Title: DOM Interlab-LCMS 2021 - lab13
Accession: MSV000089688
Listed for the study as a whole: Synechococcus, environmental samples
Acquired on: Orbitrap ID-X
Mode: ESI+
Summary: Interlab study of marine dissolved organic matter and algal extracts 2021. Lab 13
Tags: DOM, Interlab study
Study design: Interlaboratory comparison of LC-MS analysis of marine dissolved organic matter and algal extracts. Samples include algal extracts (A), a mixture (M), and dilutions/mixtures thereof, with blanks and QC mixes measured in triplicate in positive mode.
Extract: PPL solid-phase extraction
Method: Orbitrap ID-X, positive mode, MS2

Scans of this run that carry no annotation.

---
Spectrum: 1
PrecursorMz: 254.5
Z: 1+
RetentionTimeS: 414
mass: [69.1,69.1,101.2,118.2,135.2,135.2,149.2,163.2,177.2,177.3,181.3,186.3,195.3,198.3,223.3,237.3,254.4,254.4,254.5]
relInt: [5,100,75,54,4,15,11,15,4,13,11,38,18,32,12,14,18,21,72]

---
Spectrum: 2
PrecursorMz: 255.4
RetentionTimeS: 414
mass: [69.1,69.1,107.2,111.2,124.2,135.2,135.2,149.2,163.2,177.2,177.3,181.3,195.3,205.3,209.3,223.3,237.3,255.4,255.5]
relInt: [15,35,47,36,59,17,85,42,66,17,100,65,99,56,46,48,38,48,72]

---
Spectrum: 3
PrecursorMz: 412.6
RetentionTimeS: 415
mass: [317.4,317.5,331.5,335.4,345.5,349.5,349.5,359.5,363.5,363.5,377.5,377.5,395.5,395.6,412.6,412.6,412.7]
relInt: [29,37,41,30,27,30,30,46,31,29,49,100,52,74,50,34,26]

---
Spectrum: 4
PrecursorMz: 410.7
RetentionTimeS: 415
mass: [252.4,287.4,315.4,329.5,333.5,343.5,347.5,357.5,361.5,375.5,375.6,392.7,393.5,393.6,394.5,410.6,410.6,410.7,410.7]
relInt: [7,5,7,5,6,4,5,4,6,10,5,5,12,4,4,6,4,5,100]

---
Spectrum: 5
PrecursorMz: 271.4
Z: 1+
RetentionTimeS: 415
mass: [69.1,73.1,83.1,105.2,107.2,109.2,111.2,115.2,139.2,142.2,151.2,157.2,165.3,179.2,193.3,211.3,221.3,235.4,239.3]
relInt: [3,15,2,2,2,2,2,24,6,2,3,100,2,3,2,2,2,2,3]

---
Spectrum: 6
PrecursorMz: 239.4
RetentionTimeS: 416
mass: [55.1,85.1,101.1,105.2,107.2,109.2,111.2,119.2,121.2,123.2,133.2,137.2,161.3,175.3,179.3,193.3,203.3,221.3,239.4]
relInt: [27,18,18,43,43,47,60,39,68,61,42,53,51,82,100,99,55,78,57]

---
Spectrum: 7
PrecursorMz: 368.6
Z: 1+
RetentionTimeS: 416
mass: [94.2,95.2,102.2,155.3,248.4,273.4,291.4,305.4,308.5,309.5,319.4,333.5,333.5,351.5,368.5,368.6]
relInt: [10,22,19,7,8,8,9,9,100,14,9,15,7,16,10,92]

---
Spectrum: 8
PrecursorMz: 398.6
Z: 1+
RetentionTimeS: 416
mass: [229.3,243.3,261.4,303.4,317.5,321.5,331.4,335.5,345.5,349.5,363.5,363.5,380.6,381.5,398.6,398.6,398.7]
relInt: [24,23,24,42,37,26,27,46,30,41,85,25,31,69,35,26,100]

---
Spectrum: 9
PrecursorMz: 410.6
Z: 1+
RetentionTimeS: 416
mass: [287.4,315.4,329.5,333.5,343.5,347.5,357.5,361.5,375.5,375.6,378.5,393.5,393.6,410.6,410.6,410.6,410.7,410.7]
relInt: [11,14,14,15,13,19,14,13,43,13,12,41,10,16,25,12,8,100]

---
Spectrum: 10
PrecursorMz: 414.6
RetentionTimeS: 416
mass: [127.2,259.4,291.4,301.4,319.4,333.5,337.5,347.5,351.5,361.5,361.5,365.5,379.5,379.6,397.5,397.6,414.6,414.7,414.7]
relInt: [14,29,29,33,54,38,41,40,61,41,31,62,100,54,85,30,37,55,39]

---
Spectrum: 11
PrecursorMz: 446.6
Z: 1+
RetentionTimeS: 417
mass: [173.5,319.4,333.5,337.5,351.5,351.5,361.5,365.5,365.5,379.5,383.5,393.5,397.5,397.5,411.5,411.6,429.6,446.7,446.7,446.7]
relInt: [25,13,44,27,35,48,44,26,38,56,24,65,25,35,38,100,33,25,79,47]

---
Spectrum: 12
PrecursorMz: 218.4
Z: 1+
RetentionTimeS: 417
mass: [81.2,95.2,105.2,115.1,123.2,141.2,146.8,146.9,151.2,155.3,165.3,169.3,177.1,177.2,177.3,183.3,201.3,218.3,218.3,218.4,218.4]
relInt: [15,25,11,7,87,16,4,3,66,27,7,19,10,4,6,100,24,12,13,19,29]

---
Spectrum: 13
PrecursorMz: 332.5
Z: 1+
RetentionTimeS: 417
mass: [101.2,109.2,111.2,167.3,169.3,191.3,209.3,219.3,227.4,237.3,255.4,269.4,297.4,315.5,332.4,332.6,332.6]
relInt: [31,34,40,52,87,36,33,27,25,30,47,26,26,24,7,100,29]

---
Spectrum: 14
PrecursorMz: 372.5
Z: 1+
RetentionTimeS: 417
mass: [217.3,231.3,259.4,277.4,291.4,295.4,305.4,309.4,319.4,319.5,323.4,337.5,337.5,355.5,372.6,372.6]
relInt: [9,13,11,18,15,12,13,15,10,10,17,30,15,22,31,100]

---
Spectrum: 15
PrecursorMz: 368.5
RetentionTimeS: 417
mass: [95.2,102.2,231.3,259.4,273.4,287.4,291.4,305.4,308.5,333.5,333.5,336.5,351.5,351.5,368.5,368.6]
relInt: [20,19,15,15,22,19,21,26,100,33,19,15,45,16,22,93]

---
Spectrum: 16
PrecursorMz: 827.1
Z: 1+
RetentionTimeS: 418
mass: [102.3,106.9,126.1,132.2,135.2,139.4,150.4,153.7,155.4,157.7,173.5,173.5,193.5,219.3,242.8,305.9,325.9,403.5,510.0,604.3,734.2,827.2]
relInt: [9,8,8,9,12,8,9,11,9,10,50,100,11,12,11,12,13,12,14,14,14,37]

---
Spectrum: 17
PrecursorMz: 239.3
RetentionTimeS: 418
mass: [55.1,81.1,85.1,101.1,107.2,109.2,111.2,119.2,121.2,123.2,133.2,137.2,157.3,161.3,175.3,179.3,193.3,203.3,221.3,239.4]
relInt: [33,12,18,30,41,54,93,33,86,47,43,59,39,37,91,88,100,91,76,53]

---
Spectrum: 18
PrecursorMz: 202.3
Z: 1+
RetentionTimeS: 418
mass: [55.1,55.1,67.1,69.1,69.1,79.1,81.2,83.2,93.2,97.2,107.2,124.2,125.2,135.2,142.3,152.3,153.2,170.3]
relInt: [3,35,7,4,4,10,7,24,6,47,30,12,48,21,15,6,17,100]

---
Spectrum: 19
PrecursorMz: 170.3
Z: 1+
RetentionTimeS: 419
mass: [55.1,55.1,57.1,67.1,69.1,79.1,81.2,83.2,86.1,93.2,97.2,107.2,124.2,125.2,135.2,142.3,152.3,170.3]
relInt: [12,100,21,19,6,43,17,56,14,13,59,53,32,52,22,25,17,40]

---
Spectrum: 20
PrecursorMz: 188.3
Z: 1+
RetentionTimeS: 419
mass: [55.1,55.1,57.1,67.1,69.1,79.1,81.2,83.2,93.2,97.2,107.2,124.1,124.2,125.2,135.2,142.3,146.8,146.9,152.3,153.2,170.3]
relInt: [5,39,7,9,4,19,7,31,8,43,39,1,17,44,25,27,1,1,20,20,100]

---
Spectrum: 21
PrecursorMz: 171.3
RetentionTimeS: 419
mass: [55.1,55.1,56.1,56.1,69.1,72.1,79.1,80.1,83.2,84.2,89.2,98.2,108.2,125.2,126.2,136.2,143.3,171.3,171.3]
relInt: [8,57,2,17,2,85,10,8,33,14,60,18,19,10,16,9,9,18,100]

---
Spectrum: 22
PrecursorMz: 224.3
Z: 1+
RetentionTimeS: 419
mass: [85.0,85.1,93.2,105.2,109.2,118.1,119.2,121.2,123.2,123.2,135.2,137.2,137.2,144.1,147.2,151.2,161.3,165.2,165.3,179.3,193.3,207.3]
relInt: [21,29,56,51,58,16,60,57,38,72,28,79,63,19,40,61,42,68,87,100,64,44]

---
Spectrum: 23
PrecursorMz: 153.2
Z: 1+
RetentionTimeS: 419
mass: [50.9,55.1,55.1,67.1,79.1,81.2,91.1,93.2,95.1,97.2,107.2,111.2,124.2,125.2,125.2,135.2,135.2,146.8,146.8,153.2,153.2]
relInt: [2,12,24,13,55,24,15,26,25,10,54,16,11,15,52,5,24,2,4,8,100]

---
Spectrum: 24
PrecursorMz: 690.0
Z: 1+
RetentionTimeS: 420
mass: [99.0,103.0,131.0,173.5,178.3,189.3,190.3,220.4,248.4,483.0,559.2,605.8,608.8,616.0,617.0,640.9,689.9,690.0,690.0]
relInt: [1,1,1,7,1,1,10,8,6,1,1,1,1,14,7,1,2,3,100]

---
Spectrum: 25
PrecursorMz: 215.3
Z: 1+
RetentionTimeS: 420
mass: [55.1,79.1,81.1,85.1,91.1,95.2,99.1,105.2,107.2,109.2,119.2,121.2,123.2,133.2,137.2,151.3,165.3,179.3,215.3]
relInt: [3,46,3,2,16,19,53,25,16,29,34,15,30,100,70,86,80,59,17]

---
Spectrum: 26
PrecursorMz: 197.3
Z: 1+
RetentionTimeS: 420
mass: [55.1,69.1,79.1,81.1,81.2,85.1,91.1,93.2,95.1,95.2,105.2,114.1,119.2,121.2,123.2,123.2,133.2,137.2,151.3,165.3,179.3,197.3]
relInt: [8,1,16,5,13,10,16,17,13,20,17,2,26,100,2,58,30,75,19,75,28,13]

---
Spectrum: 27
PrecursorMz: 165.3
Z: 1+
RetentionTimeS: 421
mass: [55.1,67.1,79.1,81.1,81.2,85.1,91.1,93.2,95.1,95.2,105.2,109.2,119.2,121.2,123.2,137.2,147.2,165.3,165.3]
relInt: [15,8,18,5,9,6,22,20,18,10,9,4,15,100,35,34,9,42,5]

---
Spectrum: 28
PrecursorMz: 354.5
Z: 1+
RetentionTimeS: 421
mass: [88.1,175.3,202.3,203.3,231.3,235.4,259.4,277.4,294.5,319.4,319.5,322.4,337.5,337.5,354.5,354.5]
relInt: [83,32,16,38,15,16,15,16,31,16,23,18,21,25,18,100]

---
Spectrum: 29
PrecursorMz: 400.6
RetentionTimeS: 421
mass: [273.4,287.4,305.4,305.4,319.5,323.4,333.5,337.5,347.5,351.5,351.5,365.5,365.5,383.5,383.5,400.6]
relInt: [4,4,5,5,7,4,6,6,7,4,6,7,14,6,11,100]

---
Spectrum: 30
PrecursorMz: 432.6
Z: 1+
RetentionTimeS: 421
mass: [277.4,291.4,305.4,319.4,323.4,337.5,347.5,351.5,365.5,369.5,379.5,379.6,383.5,397.5,415.6,432.6,432.7,432.7]
relInt: [30,30,38,43,37,60,27,50,67,37,55,30,43,100,36,30,66,56]

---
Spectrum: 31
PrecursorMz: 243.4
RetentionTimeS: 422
mass: [55.1,87.1,95.2,105.2,109.2,111.2,113.2,115.2,119.2,123.2,137.2,147.2,151.2,165.3,169.3,183.3,193.3,225.3]
relInt: [33,25,19,17,18,15,17,100,18,46,16,19,19,69,19,26,85,17]

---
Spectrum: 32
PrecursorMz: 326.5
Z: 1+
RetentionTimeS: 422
mass: [163.2,177.2,214.4,229.4,233.3,233.3,247.4,251.3,261.4,265.4,268.4,275.4,279.4,293.4,296.4,311.4,311.5]
relInt: [17,8,27,100,17,26,20,27,17,26,17,20,22,61,21,21,60]

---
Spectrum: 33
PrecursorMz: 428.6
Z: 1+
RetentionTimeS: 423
mass: [273.4,287.4,315.4,333.5,343.5,347.5,351.5,361.5,365.5,375.5,379.5,393.5,393.5,411.5,411.6,428.6,428.7]
relInt: [23,22,31,46,22,35,24,43,40,42,42,27,100,28,75,24,14]

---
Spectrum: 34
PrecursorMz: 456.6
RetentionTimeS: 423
mass: [315.4,343.5,361.5,375.5,379.5,389.5,389.5,393.5,403.5,403.6,407.5,421.6,421.6,439.6,439.6,456.6,456.7,456.7,456.8]
relInt: [25,27,43,37,29,51,27,39,37,39,57,100,53,78,39,36,18,12,42]

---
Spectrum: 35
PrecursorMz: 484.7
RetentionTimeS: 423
mass: [371.5,389.5,389.5,403.5,403.6,417.5,417.6,421.6,421.6,431.6,435.6,435.6,449.6,449.6,449.7,450.6,467.6,467.7,468.7,484.7,484.7]
relInt: [41,39,42,34,42,36,54,36,33,59,37,37,68,100,32,36,37,62,19,30,34]

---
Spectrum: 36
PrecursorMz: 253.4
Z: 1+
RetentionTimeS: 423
mass: [133.2,133.2,134.2,147.2,147.2,151.2,161.2,165.3,173.5,189.2,189.3,189.3,193.3,193.3,194.3,221.3,253.4]
relInt: [2,6,4,4,2,2,41,2,3,1,7,3,6,17,16,21,100]

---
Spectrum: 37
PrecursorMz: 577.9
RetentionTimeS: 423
mass: [73.1,80.1,87.1,89.1,102.2,111.2,117.2,118.2,124.2,133.2,155.3,173.5,177.3,181.3,199.3,221.4,542.7,543.7,561.8,577.8,577.8,577.9]
relInt: [16,19,25,100,11,10,52,15,11,79,10,50,32,11,14,24,9,16,16,10,18,31]

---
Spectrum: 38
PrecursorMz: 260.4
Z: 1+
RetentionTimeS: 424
mass: [55.1,104.2,113.2,115.2,123.2,143.2,165.3,169.3,183.3,193.3,200.3,211.3,225.3,228.3,243.4,260.4,260.4,260.5]
relInt: [13,27,21,86,16,14,55,13,75,100,13,19,53,30,32,21,16,28]

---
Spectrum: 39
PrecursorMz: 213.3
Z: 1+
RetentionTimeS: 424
mass: [55.1,55.1,67.1,69.1,79.1,81.2,85.0,85.1,91.1,93.2,107.2,111.2,117.2,125.2,135.2,144.1,153.2,163.2,173.5,181.3,199.3]
relInt: [27,6,6,1,12,8,3,5,7,18,48,6,8,72,20,2,100,10,9,18,14]

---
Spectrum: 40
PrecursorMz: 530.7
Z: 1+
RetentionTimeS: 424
mass: [79.1,97.1,173.5,173.5,261.2,385.5,403.5,417.6,435.6,449.6,463.6,463.6,477.6,477.6,477.7,478.7,481.6,495.6,495.7,495.7,496.7,530.8]
relInt: [17,27,24,23,100,15,17,22,15,19,15,31,15,27,20,16,16,26,31,16,21,15]

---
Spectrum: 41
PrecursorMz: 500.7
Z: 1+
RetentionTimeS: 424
mass: [103.1,361.5,389.5,389.5,407.5,417.6,421.6,421.6,435.6,435.6,439.6,449.6,449.6,449.7,453.6,467.6,467.7,467.7,468.6,468.7,485.6,485.7]
relInt: [18,28,43,37,38,34,37,27,61,50,28,45,63,23,44,65,100,19,29,26,32,24]

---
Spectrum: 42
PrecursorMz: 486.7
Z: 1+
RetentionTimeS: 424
mass: [173.5,359.5,373.5,391.5,405.6,409.6,419.5,419.6,423.6,433.6,433.6,437.6,451.6,451.6,452.6,469.6,469.7,486.7]
relInt: [25,25,36,47,32,25,53,33,35,38,38,48,100,68,29,50,30,17]

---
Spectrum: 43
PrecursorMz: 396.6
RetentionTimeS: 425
mass: [157.2,273.4,301.4,301.4,315.4,315.5,319.4,333.5,343.5,347.5,361.5,361.5,364.5,379.5,379.6,396.6,396.6]
relInt: [17,37,32,31,35,38,44,44,41,44,68,84,37,100,73,61,49]

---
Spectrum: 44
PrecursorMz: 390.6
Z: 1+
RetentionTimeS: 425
mass: [149.2,173.3,234.4,235.3,263.4,277.4,281.4,295.4,313.4,323.4,327.5,341.5,355.5,359.5,390.5,390.6,390.6,390.7]
relInt: [12,6,14,7,7,8,6,13,5,9,5,7,12,8,10,9,20,100]

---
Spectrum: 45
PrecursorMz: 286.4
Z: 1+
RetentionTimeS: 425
mass: [69.1,95.2,97.1,104.2,109.2,137.2,139.2,155.3,165.3,226.4,240.4,251.4,254.4,268.4,269.4,286.4,286.5,286.5]
relInt: [6,13,3,100,18,55,18,7,96,8,14,7,17,19,10,28,8,12]

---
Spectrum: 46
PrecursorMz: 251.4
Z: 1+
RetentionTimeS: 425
mass: [55.1,57.1,59.1,89.1,111.2,133.2,145.2,145.3,163.2,173.3,177.2,191.3,191.3,195.3,219.3,233.3,251.4]
relInt: [15,25,39,100,18,19,10,10,11,10,4,12,20,10,25,21,30]

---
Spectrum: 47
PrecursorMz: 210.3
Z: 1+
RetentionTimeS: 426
mass: [95.1,106.2,109.2,150.2,154.2,168.2,169.3,196.3,210.3,210.4]
relInt: [1,6,1,2,100,3,2,24,30,2]

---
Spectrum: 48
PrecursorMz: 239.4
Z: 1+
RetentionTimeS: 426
mass: [69.1,85.1,105.2,109.2,109.2,113.2,119.2,123.2,133.2,135.2,137.2,151.3,161.3,175.3,179.2,179.3,193.3,221.3,239.4]
relInt: [9,35,24,62,29,30,28,26,29,24,27,24,39,33,26,48,100,42,36]

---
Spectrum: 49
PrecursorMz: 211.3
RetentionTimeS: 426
mass: [55.1,79.1,81.1,81.2,91.1,95.1,97.2,105.1,105.2,109.2,115.1,133.2,135.2,147.3,151.2,151.3,154.2,155.2,173.5,193.3,211.3]
relInt: [4,12,2,17,15,100,17,4,18,14,2,19,14,11,15,18,12,25,14,23,39]

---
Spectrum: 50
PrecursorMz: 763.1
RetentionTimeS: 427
mass: [95.1,121.9,122.5,135.2,152.2,155.3,173.5,173.5,175.8,176.5,260.3,266.1,281.4,326.2,331.6,341.0,364.3,448.6,538.1,662.0,763.1,763.1]
relInt: [10,9,9,10,11,10,35,100,12,10,11,12,13,11,11,12,11,15,13,12,53,16]

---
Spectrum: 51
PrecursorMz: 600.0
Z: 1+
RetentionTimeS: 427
mass: [87.1,89.1,133.2,173.5,173.5,177.3,199.3,221.4,317.4,318.4,459.6,473.6,487.6,501.7,505.7,515.7,515.7,533.7,547.7,547.8,565.8,565.8]
relInt: [20,100,80,24,27,28,15,27,20,11,11,16,15,11,14,12,13,21,18,15,24,17]

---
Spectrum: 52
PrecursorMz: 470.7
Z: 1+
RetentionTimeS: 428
mass: [357.5,361.5,375.5,389.5,393.5,403.5,407.6,417.6,417.6,421.6,435.6,435.6,435.6,436.6,453.6,453.6,453.7,470.7,470.7,470.8]
relInt: [33,24,44,41,26,51,41,51,26,48,30,100,43,27,27,81,28,33,14,14]

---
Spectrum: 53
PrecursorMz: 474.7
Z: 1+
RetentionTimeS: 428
mass: [333.5,347.5,361.5,379.5,389.5,389.5,393.5,407.5,407.6,411.6,421.6,421.6,425.6,439.6,439.6,457.6,457.7,474.7,474.7,474.8]
relInt: [30,36,42,58,33,33,44,71,37,36,46,43,53,100,62,36,15,19,40,48]

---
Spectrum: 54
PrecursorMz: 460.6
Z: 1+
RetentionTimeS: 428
mass: [319.4,333.4,347.5,351.5,365.5,375.5,379.5,383.5,393.5,393.5,397.5,407.5,407.6,411.5,425.6,425.6,443.6,460.7,460.7,460.7,460.8]
relInt: [17,32,48,34,58,34,48,34,52,65,38,37,68,64,91,100,34,36,35,71,22]

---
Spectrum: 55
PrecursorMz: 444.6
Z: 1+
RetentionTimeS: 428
mass: [271.4,289.4,317.4,331.4,349.5,359.5,363.5,367.5,377.5,381.5,391.5,391.6,395.5,409.6,409.6,427.6,444.7,444.7,444.8]
relInt: [21,21,23,33,52,22,39,25,50,39,33,25,52,100,37,53,15,19,16]

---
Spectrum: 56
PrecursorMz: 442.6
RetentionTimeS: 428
mass: [329.5,347.5,347.5,361.5,361.5,375.5,375.5,379.5,389.5,393.5,393.5,407.5,407.6,425.6,425.6,442.6,442.7,442.8]
relInt: [34,43,35,29,42,42,45,43,47,43,36,81,100,62,65,39,17,13]

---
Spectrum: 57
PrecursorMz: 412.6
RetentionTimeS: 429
mass: [299.4,317.5,331.5,335.5,345.5,349.5,349.5,359.5,363.5,363.5,377.5,377.5,395.5,395.6,412.6,412.6,412.7]
relInt: [31,38,37,32,32,32,34,38,31,37,43,100,43,69,35,33,42]

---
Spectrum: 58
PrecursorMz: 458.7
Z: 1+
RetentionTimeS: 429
mass: [285.4,317.5,331.4,345.5,363.5,373.5,377.5,391.5,395.5,395.6,405.6,409.6,423.5,423.6,423.6,441.6,458.7,458.7,458.7]
relInt: [24,26,25,36,36,27,32,50,20,26,43,46,23,100,21,47,14,20,18]

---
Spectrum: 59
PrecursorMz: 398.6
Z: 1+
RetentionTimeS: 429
mass: [277.4,287.4,305.4,305.4,319.5,323.4,333.5,337.5,337.5,347.5,351.5,351.5,365.5,365.5,383.5,383.5]
relInt: [34,41,47,40,42,48,38,41,32,47,46,41,57,100,60,57]

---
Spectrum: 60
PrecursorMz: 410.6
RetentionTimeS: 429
mass: [287.4,297.4,315.4,329.5,333.5,343.5,347.5,357.5,361.5,375.5,375.6,378.5,393.5,393.6,410.6,410.6,410.7]
relInt: [33,25,43,43,40,28,40,33,42,91,36,26,100,34,26,60,19]

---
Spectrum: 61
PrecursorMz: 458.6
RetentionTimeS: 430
mass: [303.4,331.4,345.5,363.5,373.5,377.5,391.5,391.5,395.6,405.6,409.5,409.6,423.5,423.6,441.6,441.6,458.7,458.7,458.7]
relInt: [26,24,34,45,26,36,24,56,31,56,28,46,47,100,28,47,14,22,21]

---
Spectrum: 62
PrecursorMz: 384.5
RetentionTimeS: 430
mass: [117.2,247.3,261.4,275.4,289.4,303.4,303.5,307.4,321.5,331.5,335.4,349.5,349.5,367.5,367.5,384.5]
relInt: [41,38,50,37,58,37,42,58,53,45,67,100,84,95,63,48]

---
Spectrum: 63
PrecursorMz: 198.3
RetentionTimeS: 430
mass: [55.1,56.0,57.0,67.1,69.1,79.1,81.2,83.2,93.2,95.2,97.2,100.2,107.2,107.9,116.1,116.1,135.3,152.3,153.3,170.3,180.3,198.3]
relInt: [9,6,8,22,100,24,21,21,50,25,26,21,28,6,20,8,97,76,34,27,45,80]
